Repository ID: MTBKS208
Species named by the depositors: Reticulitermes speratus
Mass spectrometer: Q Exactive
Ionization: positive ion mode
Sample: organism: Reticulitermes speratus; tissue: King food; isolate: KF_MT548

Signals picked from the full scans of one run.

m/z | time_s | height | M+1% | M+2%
429.8706 | 327 | 2.5e4 | - | -
476.7756 | 327 | 2.2e4 | - | -
223.0638 | 329 | 5.4e4 | - | -
332.1199 | 329 | 5.3e4 | - | -
304.2975 | 329 | 5.2e4 | 34 | -
417.8469 | 329 | 2.6e4 | - | -
287.2762 | 329 | 2.3e4 | - | -
287.2705 | 332 | 3.0e4 | - | -
294.2065 | 332 | 2.7e4 | - | -
304.3088 | 333 | 9.2e4 | 18 | -
304.1925 | 333 | 9.0e4 | 22 | -
237.1486 | 333 | 2.1e4 | - | -
304.2871 | 336 | 3.0e4 | - | -
465.1444 | 336 | 2.3e4 | - | -
329.0400 | 336 | 2.1e4 | - | -
287.2431 | 336 | 2.1e4 | - | -
269.0629 | 337 | 2.2e4 | - | -
304.1826 | 344 | 4.9e4 | - | -
305.0548 | 344 | 2.3e4 | - | -
346.9386 | 346 | 1.0e5 | - | -
371.8505 | 346 | 8.0e4 | - | -
305.8985 | 346 | 7.9e4 | - | -
458.8736 | 346 | 7.9e4 | - | -
318.8869 | 346 | 6.5e4 | - | -
243.0431 | 346 | 6.2e4 | - | -
402.8213 | 346 | 6.1e4 | - | -
523.7731 | 346 | 5.7e4 | - | -
332.9108 | 346 | 5.6e4 | - | -
375.8630 | 346 | 5.4e4 | - | -
417.8472 | 346 | 4.9e4 | - | -
359.8184 | 346 | 4.7e4 | - | -
299.9128 | 346 | 4.1e4 | - | -
318.9077 | 346 | 3.8e4 | - | -
296.9646 | 346 | 3.7e4 | - | -
379.2490 | 346 | 3.6e4 | - | -
398.8116 | 346 | 3.3e4 | - | -
285.8933 | 346 | 3.1e4 | - | -
431.7781 | 346 | 2.7e4 | - | -
363.7896 | 346 | 2.7e4 | - | -
369.9284 | 346 | 2.6e4 | - | -
492.7493 | 346 | 2.5e4 | - | -
325.9201 | 346 | 2.5e4 | - | -
407.8746 | 346 | 2.4e4 | - | -
289.9272 | 346 | 2.4e4 | - | -
347.8166 | 346 | 2.4e4 | - | -
387.1466 | 346 | 2.2e4 | - | -
342.9673 | 348 | 4.2e4 | - | -
472.8046 | 348 | 3.3e4 | - | -
428.1734 | 348 | 2.6e4 | - | -
367.9670 | 348 | 2.1e4 | - | -
307.8990 | 348 | 2.1e4 | - | -
304.2926 | 350 | 3.4e4 | - | -
304.3155 | 352 | 2.6e4 | - | -
304.2819 | 354 | 3.6e4 | - | -
316.0021 | 354 | 2.9e4 | - | -
304.1896 | 356 | 9.8e4 | 19 | -
287.2430 | 356 | 2.2e4 | - | -
257.0897 | 359 | 2.5e4 | - | -
287.1691 | 361 | 2.9e4 | - | -
444.1615 | 361 | 2.1e4 | - | -
423.7768 | 362 | 3.0e4 | - | -
452.3220 | 364 | 2.3e4 | - | -
422.1859 | 369 | 2.1e4 | - | -
472.8051 | 369 | 2.1e4 | - | -
343.1543 | 370 | 2.1e4 | - | -
908.2592 | 374 | 2.1e4 | - | -
304.3031 | 375 | 8.7e4 | - | -
304.1981 | 375 | 7.2e4 | - | -
304.2926 | 375 | 5.1e4 | - | -
360.1805 | 377 | 3.7e4 | - | -
360.9543 | 377 | 2.5e4 | - | -
363.1724 | 379 | 2.2e4 | - | -
485.8346 | 379 | 2.2e4 | - | -
244.1908 | 379 | 2.1e4 | - | -
347.9461 | 382 | 1.0e5 | - | -
326.9200 | 382 | 7.4e4 | - | -
332.9106 | 382 | 6.1e4 | - | -
318.8868 | 382 | 5.3e4 | - | -
305.8989 | 382 | 5.0e4 | - | -
458.8734 | 382 | 3.8e4 | - | -
472.8047 | 382 | 3.3e4 | - | -
325.9203 | 382 | 2.6e4 | - | -
304.2976 | 386 | 7.6e4 | - | -
609.3889 | 386 | 2.2e4 | - | -
304.1780 | 387 | 3.6e4 | - | -
305.2688 | 387 | 3.2e4 | - | -
290.2301 | 387 | 2.1e4 | - | -
329.9334 | 387 | 2.1e4 | - | -
304.3048 | 392 | 8.1e4 | - | -
287.2725 | 392 | 2.3e4 | - | -
352.3208 | 392 | 2.2e4 | - | -
335.2219 | 392 | 2.1e4 | - | -
371.8502 | 394 | 5.4e4 | - | -
296.9647 | 394 | 2.7e4 | - | -
696.4383 | 394 | 2.4e4 | - | -
267.1956 | 395 | 2.4e4 | - | -
273.0949 | 395 | 2.2e4 | - | -
269.2112 | 397 | 3.0e4 | - | -
304.1989 | 399 | 4.0e4 | - | -
304.1939 | 400 | 7.7e4 | - | -
